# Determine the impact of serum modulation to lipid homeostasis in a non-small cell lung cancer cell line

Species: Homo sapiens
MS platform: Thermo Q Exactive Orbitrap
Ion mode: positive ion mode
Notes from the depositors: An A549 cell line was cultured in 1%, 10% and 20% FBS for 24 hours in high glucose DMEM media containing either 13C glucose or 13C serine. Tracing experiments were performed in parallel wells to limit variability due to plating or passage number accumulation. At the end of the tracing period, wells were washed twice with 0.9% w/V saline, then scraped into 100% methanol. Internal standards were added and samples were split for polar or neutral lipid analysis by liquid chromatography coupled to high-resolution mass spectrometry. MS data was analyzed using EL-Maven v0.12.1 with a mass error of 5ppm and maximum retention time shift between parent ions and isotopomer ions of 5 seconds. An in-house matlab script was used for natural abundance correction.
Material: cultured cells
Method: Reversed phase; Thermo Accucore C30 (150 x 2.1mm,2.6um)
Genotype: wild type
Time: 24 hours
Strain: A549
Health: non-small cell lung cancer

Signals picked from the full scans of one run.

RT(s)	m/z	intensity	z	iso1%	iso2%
1618	965.983	1.0e5	-	-	-
1619	953.942	1.4e5	1	62	85
1619	951.937	1.2e5	1	82	-
1621	963.976	1.0e5	-	-	-
1621	937.889	1.0e5	1	82	-
1621	949.929	1.3e5	-	-	-
1622	939.896	1.2e5	1	55	74
1623	594.160	2.4e5	1	31	-
1623	934.879	1.3e5	-	-	-
1623	746.680	1.1e5	1	59	57
1623	652.651	1.1e5	-	-	-
1623	1267.201	4.4e5	1	95	45
1623	654.658	9.7e4	-	-	-
1624	647.573	3.1e5	1	46	-
1625	283.169	1.2e5	-	-	-
1626	908.864	6.9e5	1	69	22
1627	774.702	1.8e5	-	-	-
1629	772.695	3.1e5	1	63	-
1634	586.335	9.9e4	-	-	-
1637	656.633	1.2e5	1	57	-
1639	682.648	1.0e5	1	54	-
1640	436.217	3.2e5	-	-	-
1641	292.133	1.7e5	-	-	-
1643	922.879	1.3e5	1	66	-
1655	1023.971	1.5e5	-	-	-
1655	1014.941	1.9e5	1	79	47
1655	403.232	1.1e5	-	-	-
1656	1019.958	2.4e5	1	61	69
1656	1025.977	1.0e5	-	-	-
1657	1017.952	1.9e5	1	88	-
1659	992.938	1.5e5	-	-	-
1659	996.952	1.2e5	-	-	-
1659	993.943	2.1e5	1	70	89
1659	997.956	1.7e5	1	73	103
1661	1007.990	2.7e5	1	62	88
1661	988.926	2.4e5	1	67	44
1661	1003.976	2.4e5	1	75	97
1661	991.936	2.2e5	-	-	-
1661	1012.002	1.6e5	1	66	87
1661	1001.969	2.0e5	1	77	-
1661	1006.985	1.6e5	-	-	-
1664	990.001	1.0e5	1	64	-
1666	696.758	1.1e5	-	-	-
1666	591.225	9.8e4	-	-	-
1668	224.063	1.4e5	-	-	-
1669	696.665	4.1e5	1	45	65
1671	369.351	3.9e5	1	31	-
1671	699.675	1.1e5	-	-	-
1673	967.926	1.2e5	-	-	-
1675	977.961	1.6e5	1	74	-
1675	975.954	1.3e5	1	83	-
1675	994.015	1.1e5	1	56	101
1675	971.941	1.1e5	-	-	-
1675	998.027	1.0e5	-	-	-
1675	981.973	1.6e5	1	64	95
1675	987.994	1.1e5	1	72	-
1675	969.934	1.1e5	-	-	-
1676	962.910	1.5e5	1	70	-
1676	985.987	1.4e5	-	-	-
1676	965.920	1.2e5	-	-	-
1676	973.947	1.2e5	1	68	-
1677	992.008	1.1e5	1	69	-
1677	990.000	9.8e4	1	88	-
1677	979.967	1.9e5	1	78	-
1678	774.712	1.0e5	1	52	51
1679	986.991	1.0e5	-	-	-
1682	936.895	2.3e5	-	-	-
1683	937.898	1.7e5	1	44	-
1687	369.351	3.7e5	1	29	-
1687	670.649	3.0e5	1	55	-
1695	313.179	1.3e5	-	-	-
1696	950.911	1.2e5	1	74	-
1698	612.163	1.6e5	-	-	-
1700	338.180	2.2e5	-	-	-
1700	844.224	2.1e5	-	-	-
1700	716.199	2.1e5	-	-	-
1700	630.622	1.3e5	-	-	-
1704	621.599	1.3e5	-	-	-
1712	780.211	2.3e5	-	-	-
1716	537.165	1.0e5	-	-	-
1719	341.304	1.2e5	-	-	-
1719	298.081	1.3e5	-	-	-
1720	1314.313	1.4e5	-	-	-
1722	442.337	4.7e5	-	-	-
1722	1023.980	1.7e5	1	67	-
1722	1016.958	1.4e5	-	-	-
1723	1019.968	1.4e5	1	59	100
1723	556.405	3.2e5	-	-	-
1723	1036.021	9.9e4	1	76	104
1724	1017.961	1.0e5	1	62	-
1725	1378.325	1.2e5	-	-	-
1727	995.958	1.5e5	-	-	-
1727	994.956	1.0e5	-	-	-
1727	1003.985	1.4e5	1	70	-
1727	1001.978	1.2e5	1	99	-
1727	1015.021	1.2e5	-	-	-
1727	1028.065	1.1e5	1	58	74
1727	724.696	1.0e5	1	54	-
1728	1010.005	2.7e5	1	55	79
1728	1007.998	2.1e5	1	73	-
1728	997.965	1.5e5	1	66	93
1728	1016.025	1.4e5	1	73	93
1728	1022.046	1.4e5	-	-	-
1729	1005.991	1.8e5	1	83	-
1729	972.249	1.8e5	-	-	-
1729	1024.051	1.4e5	1	58	80
1729	1020.038	1.3e5	-	-	-
1729	993.951	1.3e5	-	-	-
1729	996.961	1.1e5	-	-	-
1729	338.253	2.9e5	-	-	-
1729	556.173	1.9e5	-	-	-
1730	990.942	2.0e5	1	61	46
1730	369.351	1.4e5	-	-	-
1730	726.703	1.0e5	-	-	-
1730	1014.019	1.8e5	-	-	-
1734	776.727	1.0e5	-	-	-
1736	965.930	1.3e5	-	-	-
1737	994.023	1.0e5	1	52	87
1738	964.926	1.6e5	-	-	-
1738	299.164	1.0e5	-	-	-
1745	556.441	1.2e5	-	-	-
1746	336.325	1.0e5	-	-	-
1747	299.200	2.2e5	-	-	-
1747	558.421	6.7e5	-	-	-
1747	551.270	4.9e5	-	-	-
1748	480.157	4.1e5	-	-	-
1748	281.051	2.1e5	-	-	-
1748	518.496	1.8e5	-	-	-
1748	324.237	1.1e5	-	-	-
1748	329.211	1.4e5	-	-	-
1748	397.237	1.1e5	-	-	-
1749	384.295	2.4e5	-	-	-
1749	630.331	1.6e5	-	-	-
1749	356.068	1.5e5	-	-	-
1749	555.176	3.1e5	-	-	-
1750	574.558	2.2e5	-	-	-
1755	269.189	1.6e5	-	-	-
1755	1228.298	1.1e5	-	-	-
1757	266.159	2.7e5	-	-	-
1759	315.195	2.1e5	-	-	-
1760	532.439	1.4e5	-	-	-
1761	557.409	1.0e5	-	-	-
1762	481.443	4.2e5	-	-	-
1762	445.120	2.7e5	-	-	-
1762	1100.274	1.2e5	-	-	-
1762	367.268	1.4e5	-	-	-
1762	289.058	1.2e5	-	-	-
1770	355.368	1.4e5	-	-	-
1771	380.241	1.9e5	-	-	-
1771	523.489	1.0e5	-	-	-
1772	530.311	1.0e5	-	-	-
1773	332.119	1.7e5	-	-	-
1773	550.629	1.3e5	-	-	-
1774	778.743	1.3e5	1	66	56
1774	236.113	7.0e5	-	-	-
1774	339.345	6.9e5	-	-	-
1776	464.212	5.0e5	-	-	-
1777	638.627	1.0e5	-	-	-
1780	501.382	1.8e5	-	-	-
1788	546.528	2.8e5	-	-	-
1788	682.486	9.8e4	-	-	-
1789	369.351	1.7e5	1	33	-
1789	756.740	1.2e5	-	-	-
1790	752.727	2.3e5	1	48	58
1795	344.225	1.4e5	-	-	-
1795	596.221	1.2e5	-	-	-
1797	253.195	1.2e5	-	-	-
1798	495.458	1.1e5	-	-	-
1799	1164.286	1.2e5	-	-	-
1799	303.195	1.0e5	-	-	-
1801	1122.275	1.1e5	-	-	-
1803	287.200	1.5e5	-	-	-
1809	250.086	2.9e5	-	-	-
1809	908.234	1.4e5	-	-	-
1810	299.061	5.7e5	-	-	-
1810	342.107	1.9e5	-	-	-
1811	630.191	2.0e5	-	-	-
1811	602.589	1.8e5	-	-	-
1811	373.098	1.7e5	-	-	-
1812	888.443	1.1e5	-	-	-
1816	388.393	1.6e5	-	-	-
1817	371.162	1.6e5	-	-	-
1818	223.063	1.0e6	1	5	-
1818	393.194	9.5e5	-	-	-
1818	524.270	8.6e5	1	26	-
1818	225.043	6.1e5	-	-	-
1818	628.194	5.8e5	-	-	-
1818	525.470	9.9e4	-	-	-
1819	616.463	6.8e5	-	-	-
1819	271.169	4.7e5	-	-	-
1819	303.143	3.2e5	-	-	-
1819	470.259	1.2e5	-	-	-
1819	665.460	1.1e5	-	-	-
1819	382.279	2.1e5	-	-	-
1819	566.541	1.1e5	-	-	-
1820	357.066	1.1e5	-	-	-
1820	272.172	9.8e4	-	-	-
1821	285.100	2.3e5	-	-	-
1821	630.331	1.8e5	-	-	-
1821	622.306	7.4e5	-	-	-
1824	338.217	1.8e5	-	-	-
1824	652.187	1.7e5	-	-	-
1825	324.201	2.6e5	-	-	-
1825	419.315	1.2e5	-	-	-
1826	698.358	1.3e5	-	-	-
1827	465.448	1.1e5	-	-	-
1831	538.509	1.4e5	-	-	-
1833	481.156	1.4e5	-	-	-
1837	493.480	1.2e5	-	-	-
1838	406.138	1.9e5	-	-	-
1838	223.096	2.2e5	-	-	-
1840	538.145	1.3e5	-	-	-
1840	567.554	1.3e5	-	-	-
1842	1186.288	1.1e5	-	-	-
1844	219.195	1.0e5	-	-	-
1851	226.042	9.9e4	-	-	-
1852	588.176	1.0e5	-	-	-
1853	369.351	1.2e5	-	-	-
1854	251.149	1.3e5	-	-	-
1854	450.233	9.9e4	-	-	-
1855	780.759	1.2e5	1	53	103
1858	836.237	1.0e5	-	-	-
1859	482.447	1.3e5	-	-	-
1863	497.259	1.0e5	-	-	-
1863	267.171	2.3e5	-	-	-
1864	415.127	2.7e5	-	-	-
1866	287.079	2.3e5	-	-	-
1866	338.144	1.8e5	-	-	-
1866	310.143	1.8e5	-	-	-
1868	300.061	1.2e5	-	-	-
1869	297.082	6.6e5	-	-	-
1870	379.237	7.2e5	-	-	-
1870	271.205	1.7e5	-	-	-
1870	394.196	1.3e5	-	-	-
1877	587.273	2.0e5	-	-	-
1877	227.022	1.8e5	-	-	-
1880	283.121	1.9e5	-	-	-
1882	232.075	3.2e5	-	-	-
1887	322.174	1.4e5	-	-	-
1888	924.269	1.0e5	-	-	-
1889	249.133	1.7e5	-	-	-
1889	269.153	1.5e5	-	-	-
1891	554.176	7.5e5	-	-	-
1891	549.416	1.0e5	-	-	-
1891	512.416	1.3e5	-	-	-
1892	500.379	6.9e5	-	-	-
1892	297.184	1.0e5	-	-	-
1897	301.179	1.3e5	-	-	-
1897	496.275	1.2e5	-	-	-
1898	1250.301	1.5e5	-	-	-
1899	615.449	1.0e5	-	-	-
1900	522.204	1.1e5	-	-	-
1902	389.111	4.0e5	-	-	-
1907	511.490	3.0e5	-	-	-
1918	1036.261	1.4e5	-	-	-
1922	483.459	2.4e5	-	-	-
1924	512.494	1.1e5	-	-	-
1925	235.119	1.9e5	-	-	-
1925	762.217	1.2e5	-	-	-
1925	311.164	1.1e5	-	-	-
1925	240.232	1.1e5	-	-	-
1925	1292.311	1.1e5	-	-	-
1925	467.428	1.0e5	-	-	-
1927	586.307	3.2e5	-	-	-
1928	399.250	1.4e5	-	-	-
1931	623.310	2.3e5	-	-	-
1931	539.522	2.0e5	-	-	-
1940	463.130	2.9e5	-	-	-
1940	551.483	2.2e5	-	-	-
1946	279.159	3.2e5	-	-	-
1946	595.585	9.9e4	-	-	-
1947	372.100	2.4e5	-	-	-
1948	343.105	1.4e5	-	-	-
1949	357.146	1.3e5	-	-	-
1949	322.176	1.0e5	-	-	-
1954	482.153	1.0e5	-	-	-
1962	465.216	1.2e5	-	-	-
1962	381.297	1.2e5	-	-	-
1967	566.572	1.1e5	-	-	-
1971	304.248	1.1e5	-	-	-
1971	225.060	1.1e5	-	-	-
1977	209.081	1.8e5	-	-	-
1984	541.291	1.4e5	-	-	-
1991	607.546	1.1e5	-	-	-
1996	579.514	1.6e5	-	-	-
1996	523.452	1.6e5	1	44	-
1999	269.069	1.2e5	-	-	-
1999	477.464	1.1e5	-	-	-
2000	571.303	5.9e5	1	16	-
2000	285.184	2.6e5	-	-	-
2000	537.535	1.3e5	-	-	-
2000	600.467	1.2e5	-	-	-
2000	353.265	1.0e5	-	-	-
2000	552.274	1.3e5	-	-	-
2006	516.292	1.0e5	-	-	-
2011	358.367	1.2e5	-	-	-
2014	951.167	1.1e5	-	-	-
2021	586.270	7.7e5	-	-	-
2023	425.310	1.0e5	-	-	-
2024	721.576	9.8e4	-	-	-
2027	1015.180	1.1e5	-	-	-
2034	337.074	2.4e5	-	-	-
2035	685.435	1.2e5	-	-	-
2035	1143.205	1.0e5	-	-	-
2037	360.323	3.9e5	1	26	-
2038	254.161	3.3e5	-	-	-
2038	203.052	1.9e5	-	-	-
2045	384.193	1.8e5	-	-	-
2048	369.428	1.0e5	-	-	-
2049	1079.193	1.2e5	-	-	-
2052	241.101	4.4e5	-	-	-
2055	327.141	1.1e5	-	-	-
2055	341.028	9.9e4	-	-	-
2063	263.083	1.1e5	-	-	-
2064	366.108	9.9e4	-	-	-
2064	411.093	2.6e5	-	-	-
2065	329.156	1.2e5	-	-	-
2067	277.082	3.7e5	-	-	-
2067	285.065	1.0e5	-	-	-
2069	365.105	8.5e5	-	-	-
2069	277.061	1.2e5	-	-	-
2069	301.140	1.2e5	-	-	-
2070	262.091	2.1e5	-	-	-
2070	343.136	1.2e5	-	-	-
2072	284.073	1.9e5	-	-	-
2073	425.214	1.1e5	-	-	-
2074	256.104	1.2e5	-	-	-
2074	360.149	2.1e5	-	-	-
2076	645.272	3.5e5	-	-	-
2076	398.150	2.4e5	-	-	-
2076	485.112	1.2e5	-	-	-
2079	271.115	2.3e5	-	-	-
2080	591.224	1.8e5	-	-	-
2080	419.044	1.6e5	-	-	-
2080	389.250	1.6e5	-	-	-
2080	299.043	2.5e5	-	-	-
2080	393.297	2.0e5	-	-	-
2081	351.057	1.4e5	-	-	-
2081	488.872	1.1e5	-	-	-
2082	590.228	4.0e5	-	-	-
2082	343.208	1.4e5	-	-	-
2083	341.099	6.4e5	-	-	-
2083	646.275	1.1e5	-	-	-
2083	661.246	1.1e5	-	-	-
2084	519.241	1.7e5	1	33	-
2084	427.067	1.3e5	-	-	-
2086	326.129	6.6e5	-	-	-
2086	575.256	2.7e5	-	-	-
2087	226.951	6.7e5	-	-	-
2087	216.922	1.8e5	-	-	-
2087	299.065	1.3e5	-	-	-
2088	498.901	1.6e5	-	-	-
2088	413.120	2.8e5	-	-	-
2088	217.104	1.7e5	-	-	-
2088	420.884	1.5e5	-	-	-
2088	294.938	1.4e5	-	-	-
2089	242.925	1.1e5	-	-	-
2090	258.110	3.0e5	-	-	-
2090	430.913	2.6e5	-	-	-
2090	362.926	1.9e5	-	-	-
2091	566.891	1.1e5	-	-	-
2116	220.040	1.2e5	-	-	-
2120	220.040	9.7e4	-	-	-
2124	220.039	4.0e5	-	-	-
2136	220.039	2.6e5	-	-	-
2143	220.039	5.3e5	-	-	-
